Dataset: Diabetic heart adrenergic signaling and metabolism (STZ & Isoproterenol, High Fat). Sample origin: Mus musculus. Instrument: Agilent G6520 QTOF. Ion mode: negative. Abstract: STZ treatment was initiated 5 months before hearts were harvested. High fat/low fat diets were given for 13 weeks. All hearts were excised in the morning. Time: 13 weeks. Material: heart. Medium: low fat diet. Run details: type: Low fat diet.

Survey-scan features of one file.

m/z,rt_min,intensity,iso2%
358.861,20.44,1.0e3,-
178.958,20.44,1.0e3,-
512.767,20.44,8.8e2,-
278.908,20.44,8.5e2,-
274.871,20.46,9.7e2,-
298.853,20.49,1.3e3,-
376.826,20.51,1.4e3,-
386.938,20.52,9.3e2,-
297.857,20.52,9.1e2,-
237.892,20.54,1.1e3,-
274.865,20.54,1.0e3,-
220.888,20.54,9.2e2,-
374.832,20.57,4.4e3,-
347.032,20.57,1.1e3,-
396.834,20.57,9.3e2,-
356.832,20.59,2.9e3,-
194.931,20.61,3.9e3,-
292.871,20.61,1.1e3,-
260.898,20.61,1.1e3,-
358.869,20.62,1.0e3,-
372.837,20.64,3.0e3,-
434.803,20.64,2.5e3,-
136.929,20.64,1.5e3,-
392.843,20.67,1.5e3,-
158.926,20.67,9.7e2,-
278.849,20.67,8.5e2,-
338.872,20.71,1.6e3,-
214.881,20.72,1.3e3,-
476.807,20.72,1.2e3,-
276.874,20.74,1.5e3,-
478.802,20.74,8.8e2,-
358.863,20.74,8.8e2,-
291.018,20.76,1.0e3,-
390.851,20.77,2.7e3,-
398.835,20.77,1.4e3,-
196.904,20.77,1.1e3,-
313.878,20.79,1.9e3,-
432.806,20.79,1.7e3,-
354.837,20.79,1.4e3,-
330.881,20.81,2.2e3,-
152.919,20.81,1.2e3,-
372.842,20.82,3.8e3,-
194.895,20.82,3.0e3,-
295.867,20.82,1.3e3,-
461.251,20.82,8.3e2,-
391.853,20.82,8.2e2,-
235.902,20.84,1.9e3,-
306.976,20.84,8.2e2,-
253.908,20.86,9.2e2,-
158.932,20.87,8.4e2,-
260.900,20.89,1.1e3,-
358.077,20.89,8.8e2,-
262.992,20.92,3.1e3,-
384.950,20.92,1.5e3,-
176.888,21.01,1.4e3,-
201.014,21.01,8.1e2,-
156.933,21.02,1.4e3,-
332.845,21.02,1.1e3,-
396.846,21.05,1.2e3,-
461.255,21.09,1.1e3,-
234.909,21.10,4.3e3,-
210.920,21.12,2.4e3,-
112.930,21.12,1.2e3,-
116.945,21.12,1.2e3,-
260.904,21.14,1.0e3,-
207.059,21.15,1.2e3,-
337.880,21.15,8.2e2,-
155.938,21.17,1.2e3,-
293.877,21.17,1.2e3,-
233.912,21.19,4.1e3,-
288.897,21.19,3.7e3,-
366.871,21.19,1.0e3,-
338.879,21.19,8.8e2,-
449.273,21.20,9.8e2,-
310.888,21.22,2.1e3,-
476.075,21.24,1.8e3,-
487.263,21.24,1.1e3,-
364.873,21.25,1.7e3,-
292.877,21.27,3.4e3,-
489.257,21.27,9.5e2,-
938.967,21.27,8.1e2,-
214.904,21.29,1.8e3,-
366.875,21.29,1.1e3,-
138.932,21.29,9.8e2,-
311.890,21.29,8.1e2,-
336.882,21.30,2.9e3,-
287.898,21.32,1.3e3,-
209.924,21.32,8.2e2,-
247.042,21.34,1.4e3,-
509.072,21.35,4.4e3,-
358.108,21.35,1.9e3,-
344.095,21.37,9.3e2,-
135.885,21.37,8.2e2,-
273.870,21.39,3.2e3,-
274.868,21.39,2.1e3,-
192.900,21.39,1.3e3,-
428.820,21.39,8.8e2,-
195.895,21.40,4.2e3,-
384.015,21.40,4.1e3,-
350.845,21.40,3.4e3,-
